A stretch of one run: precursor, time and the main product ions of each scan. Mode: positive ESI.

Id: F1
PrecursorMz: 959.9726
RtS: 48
mzs: [957.9918, 299.0606, 957.8820, 586.0458, 337.1052, 363.1196, 379.0248, 543.1760, 715.8074, 437.1968, 756.9424, 601.9412, 846.7674, 762.0016]
intensities: [999, 316, 302, 221, 189, 189, 189, 184, 170, 141, 141, 122, 99, 85]

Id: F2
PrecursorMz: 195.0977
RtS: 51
mzs: [195.0964, 109.1017, 179.1474, 110.0980]
intensities: [999, 65, 53, 40]

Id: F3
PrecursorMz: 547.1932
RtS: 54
mzs: [337.1041, 338.1035, 233.0782, 337.0157]
intensities: [999, 158, 108, 31]

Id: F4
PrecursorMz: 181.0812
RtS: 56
mzs: [157.9743, 137.1303, 147.0377, 105.0347, 141.9521, 97.0648, 155.1073, 177.9737]
intensities: [999, 856, 713, 636, 558, 493, 493, 467]

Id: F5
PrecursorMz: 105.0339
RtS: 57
mzs: [105.0342, 102.9729]
intensities: [999, 168]

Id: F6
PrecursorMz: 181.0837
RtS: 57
mzs: [181.0835, 105.0382, 161.1090, 123.0380, 177.9542]
intensities: [999, 304, 191, 163, 160]

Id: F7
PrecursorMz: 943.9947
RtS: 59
mzs: [943.9930, 365.0371, 262.0999, 370.9751, 475.0719, 488.7696, 320.9164, 506.7724, 183.0652, 272.8382, 627.0171, 155.8652, 426.9560, 545.4729]
intensities: [999, 51, 38, 36, 33, 33, 32, 30, 27, 25, 25, 25, 25, 25]

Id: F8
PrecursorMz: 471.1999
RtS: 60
mzs: [261.1096, 233.0755, 262.1065, 261.0433, 337.1079, 77.9601, 335.1007, 174.9527, 295.1297, 331.1097, 264.1101, 235.0801, 469.1752, 313.2487]
intensities: [999, 678, 331, 142, 130, 92, 90, 87, 85, 85, 82, 75, 71, 69]

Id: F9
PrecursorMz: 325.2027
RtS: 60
mzs: [325.1978, 285.2725, 119.0446, 195.1167, 303.0630, 217.0635, 245.0406, 267.2110, 274.0766, 181.0643, 111.1088, 209.1592, 323.1815, 129.0982]
intensities: [999, 250, 221, 201, 188, 175, 171, 171, 165, 162, 158, 152, 142, 132]

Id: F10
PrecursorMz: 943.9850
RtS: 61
mzs: [233.0876, 175.9877, 431.0892, 523.3361, 762.1692, 261.0961, 502.9427, 942.1555, 663.3485]
intensities: [999, 921, 823, 764, 764, 744, 666, 608, 529]

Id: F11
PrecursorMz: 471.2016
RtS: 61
mzs: [261.1034, 233.0768, 233.0610, 262.1073, 235.0581, 234.0913, 163.0766, 431.1420, 469.1079, 327.1054, 413.2516, 437.1128, 337.0914, 339.2243]
intensities: [999, 279, 190, 153, 93, 79, 75, 75, 72, 62, 62, 58, 44, 44]

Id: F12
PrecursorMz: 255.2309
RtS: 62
mzs: [163.0791, 239.1571, 239.1334, 110.1092, 251.0785, 171.1678, 163.0525, 237.2289, 97.1070, 249.0494, 135.1022, 214.9079, 237.1829, 167.1452]
intensities: [999, 316, 300, 238, 219, 211, 203, 195, 183, 183, 176, 176, 172, 168]

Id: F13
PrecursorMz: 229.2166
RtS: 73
mzs: [149.0598, 150.0586, 212.1355, 149.0260, 125.1023, 86.1016, 105.0280, 213.1545, 211.0840, 160.1409]
intensities: [999, 347, 276, 261, 236, 208, 186, 168, 165, 64]

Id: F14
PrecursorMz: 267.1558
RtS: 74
mzs: [267.1550, 95.0864, 122.0984, 164.0723, 196.9879, 96.0426, 179.0879, 209.0084, 153.1326, 265.2263, 213.1928, 263.0651, 245.0410, 251.1728]
intensities: [999, 195, 168, 143, 136, 126, 106, 106, 94, 89, 79, 79, 74, 59]

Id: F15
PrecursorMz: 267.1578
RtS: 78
mzs: [179.0076, 163.0306, 97.1068, 91.0571, 95.0847, 189.1333, 85.1006, 207.0523, 177.1599, 251.2112, 244.9025, 245.0408, 142.0663]
intensities: [999, 861, 691, 659, 648, 552, 478, 478, 446, 436, 351, 223, 191]

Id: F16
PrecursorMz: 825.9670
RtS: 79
mzs: [825.9713, 247.8993, 338.0971, 237.0172, 467.9136, 561.9086, 681.3739, 256.8576, 233.0795, 581.9437, 439.1302, 394.9748, 451.9132, 371.0807]
intensities: [999, 285, 250, 238, 234, 234, 222, 215, 203, 203, 195, 180, 172, 168]

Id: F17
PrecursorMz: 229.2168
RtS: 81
mzs: [149.0572, 211.0941, 173.1178, 186.9495, 154.0592, 169.1211, 149.0298, 105.0148, 155.1068, 186.1892, 191.1857, 109.1005, 99.0809, 150.0521]
intensities: [999, 377, 266, 171, 160, 153, 146, 142, 140, 140, 131, 126, 124, 122]

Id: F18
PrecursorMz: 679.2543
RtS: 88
mzs: [365.1345, 337.1044, 366.1319, 338.1059, 337.0657, 336.9884, 337.0291, 367.1459, 338.0596]
intensities: [999, 507, 305, 192, 139, 49, 43, 40, 33]

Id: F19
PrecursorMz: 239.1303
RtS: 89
mzs: [163.0748, 105.0328, 83.0860, 221.1123, 164.0789, 164.0531, 113.1268, 239.1277, 233.0476, 162.9981, 165.1523, 200.0005, 233.0802, 229.0586]
intensities: [999, 191, 151, 126, 123, 114, 109, 104, 88, 78, 70, 68, 54, 39]

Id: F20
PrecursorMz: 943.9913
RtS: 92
mzs: [943.9872, 237.1456, 941.9048, 925.2101, 285.0622, 769.9487, 771.0180, 588.2635, 605.2440, 680.9593, 565.9574, 662.8939, 756.1825, 746.7160]
intensities: [999, 96, 84, 74, 72, 65, 59, 58, 47, 44, 37, 35, 35, 31]

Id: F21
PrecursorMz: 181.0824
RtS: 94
mzs: [181.0814, 159.9731, 105.0328, 163.1478, 95.0870, 95.9768]
intensities: [999, 156, 94, 85, 75, 71]

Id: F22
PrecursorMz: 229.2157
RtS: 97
mzs: [211.0989, 149.0627, 149.0086, 105.0275, 151.0485, 99.0582, 85.0644, 212.1012, 215.0628, 150.0590, 205.0196, 173.1198, 212.0658, 217.0774]
intensities: [999, 811, 373, 354, 191, 188, 180, 152, 152, 140, 140, 138, 123, 101]

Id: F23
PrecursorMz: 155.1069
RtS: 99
mzs: [109.1012, 155.1092, 110.1068, 137.0951, 101.0638, 93.0656, 111.0704, 113.9673, 119.0917, 98.0592]
intensities: [999, 699, 407, 330, 225, 215, 209, 182, 141, 61]

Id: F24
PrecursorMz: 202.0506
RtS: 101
mzs: [202.0493, 89.0657, 95.0790, 181.0720, 111.1198, 184.0914, 183.0373]
intensities: [999, 227, 149, 138, 126, 121, 83]

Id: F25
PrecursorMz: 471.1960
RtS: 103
mzs: [261.1050, 233.0770, 262.1125, 337.1154, 234.0755, 407.0231, 450.1159, 265.1470, 337.0800, 452.0576, 263.1075, 270.7822, 469.2663, 258.1201]
intensities: [999, 539, 134, 106, 99, 93, 79, 77, 73, 68, 63, 63, 58, 52]

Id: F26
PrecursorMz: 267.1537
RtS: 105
mzs: [267.1570, 227.0378, 193.0953, 97.1046, 265.2253, 225.0865, 245.0256, 233.1048, 155.0907, 218.2739]
intensities: [999, 201, 158, 149, 146, 141, 132, 115, 52, 52]

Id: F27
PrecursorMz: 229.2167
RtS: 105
mzs: [149.0628, 211.0990, 213.1517, 211.0584, 226.0464, 106.0205, 204.9962, 168.9765]
intensities: [999, 660, 356, 212, 203, 195, 195, 97]

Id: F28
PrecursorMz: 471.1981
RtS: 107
mzs: [261.1070, 233.0754, 262.1109, 263.1105, 234.0779, 95.0752, 233.0075, 441.2953, 341.1160, 233.0381, 238.1647, 261.2519, 453.2291]
intensities: [999, 916, 523, 241, 217, 170, 137, 131, 107, 86, 83, 59, 59]

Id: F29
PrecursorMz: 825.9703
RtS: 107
mzs: [825.9792, 245.8902, 475.2134, 470.9162, 583.9219, 247.8957, 288.0191, 693.9472, 295.9254, 489.9113, 263.9049, 343.1709, 404.9831, 502.8211]
intensities: [999, 352, 299, 274, 229, 221, 213, 205, 201, 196, 180, 176, 176, 176]

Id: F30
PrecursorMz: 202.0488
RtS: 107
mzs: [81.0676, 178.9978]
intensities: [999, 654]

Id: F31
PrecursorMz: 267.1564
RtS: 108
mzs: [249.1472, 251.1122, 223.1975, 245.0351, 245.0555, 106.0312, 229.0664, 221.9621, 247.2412, 239.1461, 158.0885, 235.1460, 215.0075, 265.1643]
intensities: [999, 961, 871, 730, 704, 653, 628, 602, 576, 538, 512, 512, 500, 487]

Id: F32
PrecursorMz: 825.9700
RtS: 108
mzs: [825.9594, 469.8727, 164.9264, 185.9518, 254.9194, 693.9410, 337.0925, 581.8938, 823.4419, 324.7139, 389.0419, 248.8854, 695.9683, 165.9170]
intensities: [999, 144, 137, 113, 113, 111, 109, 107, 105, 100, 100, 98, 92, 89]

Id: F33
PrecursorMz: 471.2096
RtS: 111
mzs: [261.1116, 233.0758, 262.1179, 283.0035, 195.1025, 339.2227, 190.9783, 262.0881, 234.0732, 322.1911, 263.1246, 311.2247, 337.1024, 357.2278]
intensities: [999, 517, 221, 149, 129, 118, 110, 110, 107, 107, 94, 85, 83, 81]

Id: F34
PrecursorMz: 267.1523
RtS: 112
mzs: [245.0440, 265.2592, 249.1437, 178.9944, 109.1004, 263.0641, 263.0309, 250.1568, 251.1841, 215.0316, 265.1420, 217.9950, 251.1591, 263.1040]
intensities: [999, 704, 683, 663, 631, 568, 536, 526, 515, 452, 379, 368, 294, 294]

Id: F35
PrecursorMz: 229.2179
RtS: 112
mzs: [149.0568, 211.0984, 109.1003, 211.0429, 123.0908, 99.0746, 150.0577, 212.0870, 105.0360, 182.9271, 183.0225, 117.1296]
intensities: [999, 479, 322, 322, 299, 276, 221, 166, 152, 106, 87, 83]

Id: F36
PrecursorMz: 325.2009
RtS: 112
mzs: [325.1963, 283.2666, 97.0692, 304.1588, 224.2004, 244.1459, 121.0962, 185.1521, 263.0636, 275.1054, 321.1862, 256.0453, 230.0717, 280.8752]
intensities: [999, 249, 225, 182, 172, 172, 161, 161, 148, 145, 145, 138, 118, 114]

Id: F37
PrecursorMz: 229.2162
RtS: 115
mzs: [149.0579, 211.0939, 211.0433, 229.2159, 104.0748, 213.1070, 150.0581, 186.9527, 83.0488, 187.0146, 209.1876, 211.0231, 173.1003, 148.8719]
intensities: [999, 573, 275, 267, 202, 196, 168, 154, 152, 152, 140, 138, 121, 118]

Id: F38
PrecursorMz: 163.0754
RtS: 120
mzs: [163.0723, 105.0332, 119.0182]
intensities: [999, 200, 83]

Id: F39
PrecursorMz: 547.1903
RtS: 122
mzs: [337.1042, 338.1080, 233.0755, 337.0550, 339.1067]
intensities: [999, 236, 170, 89, 35]

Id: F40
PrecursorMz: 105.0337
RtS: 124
mzs: [105.0324, 105.0726]
intensities: [999, 313]

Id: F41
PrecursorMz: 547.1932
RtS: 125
mzs: [337.1020, 338.1058, 233.0760, 234.0825]
intensities: [999, 195, 183, 34]

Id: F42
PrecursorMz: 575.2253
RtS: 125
mzs: [365.1341, 337.1020, 261.1047, 338.1040, 366.1462, 367.1471, 233.0704, 337.0452, 262.1114, 366.0999, 293.1734, 187.0626, 365.9781, 331.2193]
intensities: [999, 949, 360, 198, 198, 159, 135, 121, 111, 86, 52, 44, 44, 42]

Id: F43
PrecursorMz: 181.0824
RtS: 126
mzs: [141.0874, 176.9601, 123.0229, 179.0316, 105.0299]
intensities: [999, 703, 500, 278, 203]

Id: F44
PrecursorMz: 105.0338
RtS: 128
mzs: [105.0343, 105.0018, 105.0649]
intensities: [999, 169, 139]

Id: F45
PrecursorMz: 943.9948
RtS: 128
mzs: [943.9995, 496.8893, 918.9427, 569.3120, 783.9442, 233.0822, 605.2495, 941.0025, 609.3165, 453.1652, 716.7971, 773.1707, 545.2940, 901.9922]
intensities: [999, 109, 91, 89, 87, 86, 86, 84, 80, 76, 75, 67, 65, 62]

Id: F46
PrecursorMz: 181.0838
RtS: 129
mzs: [181.0808, 159.9726, 99.0442, 157.0361, 112.9907, 177.9795, 83.9142]
intensities: [999, 290, 136, 120, 109, 83, 43]

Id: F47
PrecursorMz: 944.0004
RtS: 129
mzs: [337.0789, 560.8956, 456.8008, 395.2895, 452.9093, 432.6817, 314.8863, 370.8581, 797.1622, 389.0270, 364.9933, 454.8966, 381.0441, 319.3345]
intensities: [999, 670, 658, 631, 605, 486, 473, 460, 434, 421, 394, 381, 329, 315]

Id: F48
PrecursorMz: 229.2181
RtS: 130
mzs: [211.0936, 105.0348, 173.1207, 149.0591, 149.0356, 212.0909, 149.0082, 82.0100, 213.1789, 115.9942, 160.9944, 167.0658, 191.2210, 190.2217]
intensities: [999, 316, 248, 242, 216, 206, 142, 126, 119, 106, 100, 90, 90, 52]

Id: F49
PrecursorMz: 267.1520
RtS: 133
mzs: [267.1555, 231.2130, 245.0394, 231.0730, 107.0752, 265.2595, 236.1567, 155.1050, 211.1931, 229.0466, 247.0659]
intensities: [999, 196, 148, 142, 125, 111, 104, 102, 98, 75, 73]

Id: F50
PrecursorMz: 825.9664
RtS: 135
mzs: [825.9600, 469.9272, 314.1705, 248.8979, 265.8641, 263.8631, 567.1492, 227.9224, 540.0307, 693.9622, 216.9524, 226.9806, 315.8690, 337.9058]
intensities: [999, 149, 141, 113, 108, 100, 100, 98, 93, 93, 91, 89, 84, 84]

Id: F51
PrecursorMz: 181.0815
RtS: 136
mzs: [181.0810, 105.0325, 109.0621, 141.9142, 157.9784, 175.9416]
intensities: [999, 442, 208, 171, 111, 50]

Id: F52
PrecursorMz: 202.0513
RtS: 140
mzs: [202.0484, 183.1011, 185.0921, 178.0774, 185.0731, 185.1545, 160.9620, 197.0720, 121.0854, 185.0520, 179.0000, 86.9777, 197.2419, 184.1752]
intensities: [999, 243, 210, 180, 180, 177, 168, 150, 114, 108, 84, 78, 57, 54]

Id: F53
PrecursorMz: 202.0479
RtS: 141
mzs: [202.0501, 160.0845, 117.0887, 115.1140, 99.0442, 165.0937, 183.1049, 103.0739, 105.0340, 182.0845, 161.0189]
intensities: [999, 156, 139, 131, 127, 121, 87, 83, 67, 39, 35]

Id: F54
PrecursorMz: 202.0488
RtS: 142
mzs: [202.0476, 169.1228, 185.0505, 184.0448, 154.0896, 185.1225, 105.0365, 187.0858, 184.1359, 141.0758, 123.0865]
intensities: [999, 154, 154, 143, 133, 128, 122, 101, 95, 72, 48]

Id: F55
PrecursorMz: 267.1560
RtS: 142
mzs: [267.1530, 105.0355, 195.0945, 246.0534, 261.0327, 248.0898, 97.0818, 98.9874, 160.9924, 95.0820, 183.0513, 247.0770, 181.0541, 141.1137]
intensities: [999, 287, 265, 227, 211, 198, 182, 166, 166, 160, 160, 156, 147, 144]

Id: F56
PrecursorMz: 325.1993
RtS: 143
mzs: [108.9894, 197.0105, 167.1414, 323.1362, 286.2590, 107.0875, 247.0828, 85.1035, 229.0751, 246.2309, 285.2961, 226.1938, 225.9810, 313.1992]
intensities: [999, 999, 955, 808, 779, 749, 690, 661, 661, 632, 588, 573, 529, 514]

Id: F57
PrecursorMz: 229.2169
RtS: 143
mzs: [149.0600, 211.0992, 173.1183, 211.0617, 148.9697, 109.1032, 194.1125, 192.1029, 149.0261, 174.1320, 211.2063, 210.1917, 150.0551, 121.0834]
intensities: [999, 561, 216, 216, 210, 201, 195, 186, 151, 145, 124, 121, 115, 112]

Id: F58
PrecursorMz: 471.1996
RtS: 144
mzs: [261.1103, 262.1079, 233.0733, 233.1051, 234.0803, 261.0599, 232.9493, 353.9367, 301.9930, 305.0708, 446.1129, 465.8580, 259.0726, 452.0698]
intensities: [999, 491, 359, 142, 129, 116, 97, 92, 81, 75, 68, 68, 61, 59]

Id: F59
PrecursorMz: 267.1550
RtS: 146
mzs: [267.1538, 215.0217, 249.0485, 105.0327, 160.9731, 247.0776, 133.0863, 225.0093, 151.0037, 217.0550, 220.9778, 265.2384, 219.0193, 254.0857]
intensities: [999, 160, 132, 130, 127, 123, 119, 119, 109, 101, 99, 90, 88, 86]

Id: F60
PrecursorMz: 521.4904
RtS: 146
mzs: [337.0990, 365.1432, 321.8808, 240.0681, 310.0795, 255.1033, 480.4586, 358.9859, 407.1426, 319.9290, 267.0555, 319.2011, 331.2307, 453.9243]
intensities: [999, 244, 240, 236, 222, 218, 190, 186, 186, 179, 175, 175, 168, 165]

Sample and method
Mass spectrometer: maXis
Study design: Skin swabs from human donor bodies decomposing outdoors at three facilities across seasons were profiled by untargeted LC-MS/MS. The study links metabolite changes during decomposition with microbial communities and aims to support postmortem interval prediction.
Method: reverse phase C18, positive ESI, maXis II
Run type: blank
Project: Postmortem interval prediction using metabolomics - Skin samples during decomposition
